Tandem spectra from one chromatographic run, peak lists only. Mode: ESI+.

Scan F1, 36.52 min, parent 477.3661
ions <- data.frame(moz = c(109.0460, 123.1595, 151.0749, 193.2102, 300.3106, 419.3769, 420.2599, 421.3170, 431.4352, 441.4972, 459.3710, 460.3612),
  abundance = c(60, 61, 98, 69, 58, 42, 79, 148, 40, 85, 999, 65))

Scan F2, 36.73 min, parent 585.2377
ions <- data.frame(moz = c(211.1528, 340.0312, 441.3568, 442.3442, 475.2763, 529.3720, 566.7170, 567.6719, 568.2805),
  abundance = c(205, 127, 49, 54, 63, 51, 69, 362, 999))

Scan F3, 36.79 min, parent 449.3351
ions <- data.frame(moz = c(123.0966, 165.2146, 291.2482, 389.3711, 391.4569, 413.4946, 431.4040, 432.4769),
  abundance = c(111, 51, 44, 75, 46, 87, 999, 68))

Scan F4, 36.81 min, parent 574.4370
ions <- data.frame(moz = c(227.1861, 255.2384, 256.2653, 292.3129, 455.3231, 462.5022, 473.3041, 515.5220, 529.4496, 555.8484, 556.5593, 557.4875, 565.2799, 566.0572),
  abundance = c(970, 999, 470, 140, 127, 138, 133, 129, 489, 139, 681, 412, 272, 172))

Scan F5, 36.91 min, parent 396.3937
ions <- data.frame(moz = c(109.0933, 284.2887, 298.2834, 310.2983, 323.3510, 336.3238, 337.3226, 351.3840, 352.3894, 354.3707, 360.3425, 368.4187, 378.3385, 379.3495),
  abundance = c(82, 108, 196, 60, 294, 155, 86, 66, 72, 363, 156, 165, 999, 190))

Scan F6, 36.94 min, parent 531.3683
ions <- data.frame(moz = c(401.3408, 403.1370, 419.2265, 431.3925, 457.2628, 459.4845, 471.3963, 473.4048, 475.4123, 486.3973, 488.5127, 495.6945, 513.4420, 514.3894),
  abundance = c(56, 108, 175, 52, 59, 86, 194, 165, 807, 280, 75, 60, 999, 150))

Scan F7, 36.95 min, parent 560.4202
ions <- data.frame(moz = c(473.3378, 475.6898, 476.4572, 497.3261, 499.4123, 502.5876, 504.4887, 514.5628, 515.4645, 517.4660, 541.6728, 542.4818, 543.3645, 551.6744),
  abundance = c(999, 89, 168, 105, 101, 99, 70, 68, 343, 86, 188, 556, 291, 76))

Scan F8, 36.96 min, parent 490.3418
ions <- data.frame(moz = c(321.1237, 322.1261, 377.1862, 378.1891, 433.2453, 434.2516),
  abundance = c(118, 188, 374, 999, 50, 323))

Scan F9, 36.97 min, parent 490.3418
ions <- data.frame(moz = c(378.2151, 433.1784, 434.2961, 472.4673, 473.3450),
  abundance = c(72, 238, 999, 107, 139))

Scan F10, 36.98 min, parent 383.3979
ions <- data.frame(moz = c(239.2259, 253.2885, 269.2814, 285.2865, 295.2099, 298.2913, 299.3634, 323.3777, 327.3395, 347.3200, 354.6757, 365.3773, 366.4191),
  abundance = c(40, 44, 47, 112, 59, 58, 49, 188, 156, 45, 78, 999, 153))

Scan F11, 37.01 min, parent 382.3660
ions <- data.frame(moz = c(337.4037, 346.2282, 354.4077, 364.3766, 365.3267),
  abundance = c(89, 52, 999, 821, 92))

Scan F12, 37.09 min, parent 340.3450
ions <- data.frame(moz = c(242.2860, 304.3557, 305.3729, 323.3496),
  abundance = c(44, 65, 441, 999))

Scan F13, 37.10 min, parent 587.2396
ions <- data.frame(moz = c(211.2278, 213.1777, 342.0094, 529.3774, 569.4122, 570.2407),
  abundance = c(146, 48, 96, 44, 315, 999))

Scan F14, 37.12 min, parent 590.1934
ions <- data.frame(moz = c(460.3824, 490.4523, 515.5606, 529.1985, 530.4011, 531.5507, 532.4417, 533.5823, 544.4709, 545.4592, 554.8753, 571.5775, 572.5052, 573.4131),
  abundance = c(55, 56, 70, 59, 51, 57, 54, 79, 68, 471, 76, 127, 427, 999))

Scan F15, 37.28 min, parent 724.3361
ions <- data.frame(moz = c(184.1252, 361.3509, 364.3978, 591.6508, 623.4733, 625.0891, 630.6292, 661.6266, 666.6394, 679.5909, 689.2280, 705.5306, 706.5914, 707.6679),
  abundance = c(204, 370, 943, 154, 179, 155, 189, 365, 236, 370, 330, 286, 924, 999))

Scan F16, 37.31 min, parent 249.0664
ions <- data.frame(moz = c(123.1413, 132.1371, 135.1436, 137.1340, 149.1410, 165.1518, 175.1708, 176.1075, 179.0925, 193.1230, 203.1785, 207.1973, 221.0843, 231.1698),
  abundance = c(189, 99, 97, 260, 202, 91, 86, 102, 173, 126, 148, 110, 209, 999))

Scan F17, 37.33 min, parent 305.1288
ions <- data.frame(moz = c(249.0368),
  abundance = c(999))

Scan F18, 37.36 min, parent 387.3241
ions <- data.frame(moz = c(173.1351, 201.1381, 202.1274, 219.1013, 331.1587, 369.3375, 370.3179),
  abundance = c(115, 999, 48, 94, 58, 227, 366))

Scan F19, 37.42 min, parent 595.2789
ions <- data.frame(moz = c(227.1827, 239.1895, 255.2841, 321.9971, 539.3456, 576.6932, 577.5589, 578.2551),
  abundance = c(51, 264, 62, 333, 179, 78, 331, 999))

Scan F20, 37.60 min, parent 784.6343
ions <- data.frame(moz = c(120.9655, 184.0727, 207.9974, 361.1913, 417.2541, 473.3167, 577.5150, 599.4978),
  abundance = c(110, 999, 815, 581, 549, 134, 213, 110))

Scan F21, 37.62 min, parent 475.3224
ions <- data.frame(moz = c(109.1007, 361.1917, 362.1950, 363.1978, 418.2575, 419.2605, 475.3245),
  abundance = c(46, 109, 663, 999, 282, 818, 241))

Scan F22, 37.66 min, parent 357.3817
ions <- data.frame(moz = c(163.2083, 205.2166, 231.1971, 233.2299, 265.2945, 273.3116, 283.3502, 297.3130, 301.3577, 304.3286, 311.3663, 329.3202, 339.3326, 357.3867),
  abundance = c(11, 17, 14, 10, 25, 14, 13, 22, 105, 11, 13, 22, 147, 999))

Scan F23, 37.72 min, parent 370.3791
ions <- data.frame(moz = c(97.1011, 310.3097, 310.3438, 314.1858, 324.3272, 325.3280, 340.3572, 342.3009, 352.3562),
  abundance = c(43, 40, 74, 115, 79, 324, 57, 50, 999))

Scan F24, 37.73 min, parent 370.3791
ions <- data.frame(moz = c(296.2389, 314.3345, 335.2993, 342.3800, 352.3861, 353.3999, 355.0618),
  abundance = c(42, 72, 59, 66, 999, 121, 50))

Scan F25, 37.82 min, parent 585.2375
ions <- data.frame(moz = c(211.2227, 340.0364, 567.5790, 568.2765),
  abundance = c(211, 143, 196, 999))

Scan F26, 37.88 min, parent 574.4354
ions <- data.frame(moz = c(227.0692, 237.2861, 255.1808, 408.4452, 441.3473, 455.3115, 473.3981, 518.5071, 529.4748, 542.2090, 555.5807, 556.4857, 557.3670, 565.3155),
  abundance = c(167, 78, 167, 73, 73, 106, 161, 148, 313, 82, 186, 999, 489, 109))

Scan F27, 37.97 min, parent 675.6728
ions <- data.frame(moz = c(95.0859, 156.9023, 163.0355, 175.1099, 184.0727, 185.0763, 186.0782, 270.1671, 357.8046, 545.2766, 619.3446, 638.6986),
  abundance = c(41, 41, 42, 46, 999, 227, 89, 43, 42, 80, 46, 40))

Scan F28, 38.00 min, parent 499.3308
ions <- data.frame(moz = c(387.2068, 443.2693, 499.3314),
  abundance = c(152, 999, 153))

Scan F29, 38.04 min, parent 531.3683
ions <- data.frame(moz = c(227.2605, 251.1085, 255.2785, 325.3651, 364.8761, 419.3428, 443.2963, 468.4398, 475.3901, 495.5333, 496.5010, 513.4858, 514.1550, 522.7224),
  abundance = c(395, 160, 267, 220, 206, 159, 254, 179, 252, 290, 334, 999, 424, 452))

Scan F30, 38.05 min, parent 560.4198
ions <- data.frame(moz = c(473.3976, 476.2884, 487.5153, 497.3972, 499.3907, 500.4090, 504.2151, 514.8755, 515.5377, 517.2797, 524.5312, 525.4252, 542.2410, 543.4420),
  abundance = c(999, 89, 46, 57, 158, 70, 160, 58, 267, 108, 59, 61, 479, 179))

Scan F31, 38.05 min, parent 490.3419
ions <- data.frame(moz = c(149.0597, 321.1251, 322.1250, 360.6554, 377.1862, 378.1897, 433.2472, 434.2513),
  abundance = c(42, 91, 161, 51, 483, 999, 47, 336))

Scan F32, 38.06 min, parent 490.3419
ions <- data.frame(moz = c(378.1263, 433.1947, 434.2234, 472.4514, 473.2863),
  abundance = c(76, 143, 999, 171, 85))

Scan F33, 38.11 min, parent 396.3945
ions <- data.frame(moz = c(123.1591, 137.0291, 253.1652, 298.3470, 312.3168, 323.3420, 336.4006, 337.4022, 341.3743, 350.3897, 351.3890, 354.4286, 378.3601, 379.3308),
  abundance = c(71, 68, 62, 79, 69, 456, 315, 105, 82, 99, 99, 340, 999, 170))

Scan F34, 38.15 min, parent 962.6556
ions <- data.frame(moz = c(227.2510, 255.2351, 283.2941, 311.2627, 361.1427, 473.3026, 765.2546, 782.2646, 926.6299, 932.0696, 932.8993, 944.5470, 945.2312, 945.9063),
  abundance = c(220, 276, 332, 232, 141, 171, 140, 111, 133, 207, 999, 148, 279, 159))

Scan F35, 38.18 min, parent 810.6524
ions <- data.frame(moz = c(95.0851, 110.0206, 120.9656, 184.0727, 207.9973, 312.3256, 338.3387, 339.2861, 603.5314, 625.5134),
  abundance = c(42, 47, 158, 946, 999, 101, 64, 41, 307, 254))

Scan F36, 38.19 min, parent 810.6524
ions <- data.frame(moz = c(207.9628, 417.3143, 473.3302, 499.4175, 603.5785, 625.5857, 723.5660),
  abundance = c(51, 120, 999, 141, 40, 299, 41))

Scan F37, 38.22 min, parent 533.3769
ions <- data.frame(moz = c(417.3393, 431.4362, 459.3989, 461.3493, 473.4350, 474.3009, 475.4016, 477.4045, 487.3954, 491.5671, 497.5697, 515.4586, 516.3482),
  abundance = c(53, 83, 141, 52, 939, 751, 270, 123, 50, 59, 64, 999, 143))

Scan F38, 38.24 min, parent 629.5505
ions <- data.frame(moz = c(271.3211, 341.3432, 342.3240, 343.3546, 345.2688, 431.3915, 490.5812, 517.4777, 518.5045, 543.5009, 611.5493, 612.4678),
  abundance = c(61, 999, 175, 78, 84, 44, 80, 409, 199, 54, 76, 154))

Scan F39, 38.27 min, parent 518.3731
ions <- data.frame(moz = c(361.1914, 417.2541, 473.3160),
  abundance = c(652, 999, 510))

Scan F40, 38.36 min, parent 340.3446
ions <- data.frame(moz = c(284.3292, 305.3658, 322.3892, 323.3749),
  abundance = c(41, 469, 128, 999))

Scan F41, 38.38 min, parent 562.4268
ions <- data.frame(moz = c(329.0592, 407.0999, 467.1658, 475.3303, 488.3757, 502.5594, 504.5635, 506.3958, 507.3509, 516.6232, 526.4913, 527.3859, 544.4852, 545.4291),
  abundance = c(195, 97, 562, 107, 100, 85, 89, 149, 96, 113, 86, 112, 999, 485))

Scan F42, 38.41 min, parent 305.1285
ions <- data.frame(moz = c(249.0798),
  abundance = c(999))

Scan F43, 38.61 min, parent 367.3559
ions <- data.frame(moz = c(95.0849, 97.1006, 109.1007, 111.1164, 123.1162, 125.1319, 135.1164, 149.1319, 151.1474, 163.1472, 322.3084, 331.3343, 349.3448, 367.3528),
  abundance = c(199, 217, 333, 171, 261, 130, 117, 176, 162, 77, 93, 112, 197, 999))

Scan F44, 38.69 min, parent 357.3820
ions <- data.frame(moz = c(150.8938, 173.1322, 184.2055, 185.2111, 212.2363, 213.2420, 220.0615, 223.9071, 232.1695, 285.1507, 301.3275, 311.3499, 327.3413, 339.3452),
  abundance = c(216, 267, 597, 231, 423, 313, 237, 218, 999, 239, 714, 343, 312, 985))

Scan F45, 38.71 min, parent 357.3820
ions <- data.frame(moz = c(147.1057, 148.8361, 181.1214, 189.2169, 203.1412, 232.2662, 255.2993, 259.3149, 269.2532, 273.0836, 301.3506, 310.2718, 339.3346, 340.3463),
  abundance = c(77, 78, 101, 120, 154, 114, 119, 160, 118, 170, 999, 71, 893, 134))

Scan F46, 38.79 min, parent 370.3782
ions <- data.frame(moz = c(284.3304, 310.3099, 314.1868, 325.3284, 340.3556, 342.3708, 352.3564),
  abundance = c(100, 85, 87, 184, 50, 105, 999))

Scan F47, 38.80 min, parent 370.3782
ions <- data.frame(moz = c(314.3270, 325.3623, 342.3600, 352.4122, 353.3550, 355.1927),
  abundance = c(108, 74, 55, 999, 112, 41))

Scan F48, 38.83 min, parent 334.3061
ions <- data.frame(moz = c(91.0443, 109.1019, 123.1314, 146.1018, 153.0241, 176.9141, 245.1174, 253.9816, 278.0934, 296.3540, 297.6830, 329.0603, 332.6618, 334.3071),
  abundance = c(12, 12, 10, 11, 12, 11, 11, 10, 114, 12, 11, 11, 11, 999))

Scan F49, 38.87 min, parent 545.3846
ions <- data.frame(moz = c(432.4059, 433.3979, 471.3717, 488.3729, 489.3357, 499.5679, 500.3997, 509.6051, 510.5009, 527.5306, 528.5153),
  abundance = c(80, 64, 112, 168, 999, 160, 983, 42, 53, 623, 135))

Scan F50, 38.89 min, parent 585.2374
ions <- data.frame(moz = c(211.1723, 340.0261, 568.1428),
  abundance = c(233, 148, 999))

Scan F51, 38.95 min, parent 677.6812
ions <- data.frame(moz = c(184.0616, 185.1284, 338.3826, 339.3624, 340.3763, 395.3688, 659.6423, 660.6260, 661.6117, 666.3408),
  abundance = c(215, 53, 492, 999, 563, 51, 67, 46, 76, 45))

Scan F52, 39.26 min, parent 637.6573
ions <- data.frame(moz = c(312.3065, 326.3594, 580.4302, 581.3011, 582.3379, 619.4175, 628.9545),
  abundance = c(138, 999, 69, 770, 188, 92, 45))

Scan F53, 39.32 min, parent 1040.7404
ions <- data.frame(moz = c(227.2201, 255.2305, 387.3185, 1023.7457),
  abundance = c(599, 999, 42, 200))

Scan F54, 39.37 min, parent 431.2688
ions <- data.frame(moz = c(125.1637, 141.1248, 273.0467, 289.0483, 307.1294, 375.1956, 413.4410),
  abundance = c(116, 59, 56, 78, 56, 999, 143))

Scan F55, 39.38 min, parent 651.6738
ions <- data.frame(moz = c(184.0725, 483.1917, 539.2528, 595.3160),
  abundance = c(49, 107, 999, 476))

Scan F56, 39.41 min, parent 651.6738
ions <- data.frame(moz = c(326.3652, 539.3100, 595.3545, 596.4141),
  abundance = c(999, 60, 488, 157))

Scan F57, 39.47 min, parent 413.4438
ions <- data.frame(moz = c(189.1151, 245.1645, 267.3177, 269.0345, 287.3282, 301.1843, 312.9177, 355.3818, 357.3508, 366.3973, 367.4165, 368.3811, 395.3309, 396.3348),
  abundance = c(90, 216, 106, 138, 148, 271, 112, 168, 361, 242, 105, 239, 999, 398))

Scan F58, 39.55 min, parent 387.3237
ions <- data.frame(moz = c(173.1066, 201.1059, 219.1334, 331.1549, 369.2610, 387.3243),
  abundance = c(39, 485, 45, 33, 33, 999))

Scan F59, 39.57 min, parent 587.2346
ions <- data.frame(moz = c(211.2520, 250.1183, 341.9546, 458.3042, 527.4346, 568.6705, 569.6141, 570.2902),
  abundance = c(110, 130, 69, 45, 48, 51, 324, 999))

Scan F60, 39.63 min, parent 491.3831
ions <- data.frame(moz = c(123.0777, 151.1765, 431.3327, 433.4495, 435.1555, 445.4268, 455.4555, 473.4542, 474.4218),
  abundance = c(77, 56, 110, 74, 163, 60, 98, 999, 85))

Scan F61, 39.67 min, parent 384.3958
ions <- data.frame(moz = c(310.3091, 323.3295, 328.3565, 366.3715),
  abundance = c(50, 999, 81, 415))

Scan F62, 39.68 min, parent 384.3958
ions <- data.frame(moz = c(310.3264, 323.3801, 366.4211, 367.3566),
  abundance = c(57, 712, 999, 175))

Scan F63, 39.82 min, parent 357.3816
ions <- data.frame(moz = c(93.0863, 94.8782, 171.1117, 184.2069, 203.1378, 212.2379, 232.1689, 253.0724, 301.3275, 312.3280, 324.9114, 327.3435, 339.3450, 341.9292),
  abundance = c(165, 158, 999, 163, 387, 276, 670, 184, 231, 249, 157, 370, 622, 162))

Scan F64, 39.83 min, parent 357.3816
ions <- data.frame(moz = c(171.1647, 197.1825, 203.1462, 231.2367, 243.1695, 265.3308, 267.3031, 281.0948, 283.2158, 297.0671, 302.1746, 313.2385, 338.3553, 339.4193),
  abundance = c(324, 103, 270, 127, 58, 218, 73, 59, 160, 171, 188, 144, 65, 999))

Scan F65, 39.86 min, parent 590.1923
ions <- data.frame(moz = c(305.9945, 308.3466, 449.4731, 476.4043, 490.4364, 509.4866, 529.4385, 530.4594, 531.5140, 532.5845, 545.4561, 571.6334, 572.4879, 573.4136),
  abundance = c(65, 60, 73, 103, 91, 60, 98, 136, 202, 91, 87, 295, 786, 999))

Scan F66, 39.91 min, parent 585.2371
ions <- data.frame(moz = c(211.1912, 339.9634, 566.9507, 568.1130),
  abundance = c(240, 111, 44, 999))

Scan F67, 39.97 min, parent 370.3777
ions <- data.frame(moz = c(314.2768, 342.2961, 352.4031, 353.2771, 355.0822),
  abundance = c(82, 129, 999, 84, 46))

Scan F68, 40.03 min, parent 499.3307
ions <- data.frame(moz = c(387.2067, 443.2693, 499.3316),
  abundance = c(187, 999, 153))

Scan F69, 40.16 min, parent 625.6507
ions <- data.frame(moz = c(91.0536, 105.0693, 312.3247, 313.3281, 314.3315, 339.2880),
  abundance = c(49, 406, 605, 999, 532, 163))

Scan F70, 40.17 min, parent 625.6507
ions <- data.frame(moz = c(312.3478, 313.3371, 314.2878, 339.2675),
  abundance = c(543, 999, 493, 82))

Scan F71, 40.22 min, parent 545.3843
ions <- data.frame(moz = c(487.4859, 489.3438, 499.3854, 500.3658, 527.5170, 528.5009),
  abundance = c(53, 211, 80, 999, 339, 115))

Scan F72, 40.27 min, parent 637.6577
ions <- data.frame(moz = c(312.3297, 326.3732, 581.2764, 582.3295, 629.2253),
  abundance = c(135, 999, 298, 83, 56))

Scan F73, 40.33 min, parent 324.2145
ions <- data.frame(moz = c(279.0844, 282.2554, 306.1972, 307.3383),
  abundance = c(999, 40, 139, 57))

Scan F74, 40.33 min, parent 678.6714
ions <- data.frame(moz = c(124.9987, 184.0729, 185.0761, 186.0770, 340.0050, 460.1755, 566.3053),
  abundance = c(60, 999, 207, 76, 115, 46, 40))

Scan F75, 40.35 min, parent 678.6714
ions <- data.frame(moz = c(184.1034, 185.1269, 294.1896, 312.3044, 340.0972, 594.3109, 615.9295, 619.6501, 622.4750, 623.4207, 643.6631, 660.5732, 661.4952, 662.5386),
  abundance = c(157, 51, 57, 999, 186, 54, 87, 49, 89, 60, 61, 137, 634, 221))

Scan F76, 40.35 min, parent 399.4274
ions <- data.frame(moz = c(111.0434, 114.0909, 129.0539, 143.0103, 199.0722, 231.1735, 281.3026, 297.3333, 299.1612, 299.3174, 305.0567, 339.3440, 369.3920, 371.0668),
  abundance = c(327, 210, 281, 126, 849, 999, 243, 130, 165, 127, 163, 442, 320, 344))

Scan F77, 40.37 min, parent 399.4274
ions <- data.frame(moz = c(129.0570, 199.1285, 231.1998, 255.1500, 273.2580, 299.1478, 300.2570, 311.3348, 329.3234, 339.3776, 343.2756, 353.4352, 381.3268, 382.4232),
  abundance = c(48, 184, 447, 334, 193, 999, 80, 71, 47, 411, 122, 99, 366, 197))

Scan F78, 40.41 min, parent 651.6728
ions <- data.frame(moz = c(326.3477, 539.2706, 595.3267, 596.3191, 605.3684),
  abundance = c(510, 106, 999, 235, 53))

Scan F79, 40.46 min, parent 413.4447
ions <- data.frame(moz = c(245.1137, 283.1587, 287.3006, 301.1503, 339.2159, 353.3319, 357.3872, 366.3214, 367.3857, 368.4126, 371.4228, 377.4193, 395.3526, 396.4798),
  abundance = c(107, 76, 157, 343, 79, 217, 180, 96, 118, 142, 82, 100, 999, 329))

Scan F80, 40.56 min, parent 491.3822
ions <- data.frame(moz = c(123.1036, 379.3320, 431.4935, 433.4954, 435.3218, 445.4310, 455.3544, 473.4965, 474.3964),
  abundance = c(46, 41, 69, 154, 100, 45, 138, 999, 65))

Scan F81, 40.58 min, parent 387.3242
ions <- data.frame(moz = c(173.2220, 201.1369, 219.2280, 243.1771, 331.1824, 369.2296),
  abundance = c(65, 999, 97, 53, 73, 55))

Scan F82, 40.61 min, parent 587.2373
ions <- data.frame(moz = c(211.2663, 212.2087, 250.2773, 340.1143, 342.0176, 569.5649, 570.2975),
  abundance = c(160, 44, 86, 45, 76, 389, 999))

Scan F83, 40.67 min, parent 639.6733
ions <- data.frame(moz = c(314.3459, 509.5031, 527.2825, 565.4758, 576.5579, 579.5208, 581.6086, 582.6472, 583.4329, 584.4659, 594.5398, 621.5314, 622.5817, 623.4033),
  abundance = c(325, 90, 100, 100, 121, 178, 118, 189, 999, 149, 183, 597, 291, 114))

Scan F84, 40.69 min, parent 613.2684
ions <- data.frame(moz = c(239.2145, 339.4006, 491.4781, 501.3281, 550.5425, 555.4217, 557.2991, 558.0355, 568.7286, 594.5614, 595.4819, 596.3179, 602.0357, 604.4952),
  abundance = c(148, 135, 131, 210, 144, 322, 469, 141, 142, 153, 999, 924, 124, 157))

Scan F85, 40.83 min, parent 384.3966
ions <- data.frame(moz = c(310.3093, 323.3296, 324.3609, 328.3552, 342.3701, 366.3716),
  abundance = c(314, 625, 77, 80, 67, 999))

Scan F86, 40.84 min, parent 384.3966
ions <- data.frame(moz = c(323.3436, 366.4371, 367.3538),
  abundance = c(233, 999, 104))

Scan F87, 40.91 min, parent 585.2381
ions <- data.frame(moz = c(211.1896, 340.1204, 566.6060, 568.1511),
  abundance = c(212, 118, 42, 999))

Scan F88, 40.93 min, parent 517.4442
ions <- data.frame(moz = c(363.3219, 405.3101, 445.4546, 502.4429),
  abundance = c(154, 999, 40, 126))

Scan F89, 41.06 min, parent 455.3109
ions <- data.frame(moz = c(175.0154, 245.1556, 267.3124, 287.2282, 315.1541, 329.1316, 367.3166, 385.3513, 395.2653, 399.1340, 410.3838, 413.4723, 437.4137, 438.3695),
  abundance = c(77, 153, 129, 202, 252, 273, 72, 156, 118, 520, 110, 502, 999, 489))

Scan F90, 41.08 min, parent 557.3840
ions <- data.frame(moz = c(239.0823, 333.1223, 389.1858, 427.2359, 445.2482, 501.3110),
  abundance = c(54, 48, 334, 59, 999, 131))

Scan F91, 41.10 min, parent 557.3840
ions <- data.frame(moz = c(292.2306, 445.2534, 501.3642, 502.3326, 539.5167, 540.5372, 548.9331),
  abundance = c(129, 99, 999, 41, 288, 258, 41))

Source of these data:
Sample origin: Homo sapiens
Mass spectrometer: LTQ Orbitrap Velos
Treatment: icMERS-CoV infection
Extract: MPLEx chloroform phase (lipids)
Time: 0 h
Material: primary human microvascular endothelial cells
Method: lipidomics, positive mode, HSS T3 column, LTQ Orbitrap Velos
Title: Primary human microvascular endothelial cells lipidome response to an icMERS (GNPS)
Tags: omics, lipidomics, MERS-CoV
MassIVE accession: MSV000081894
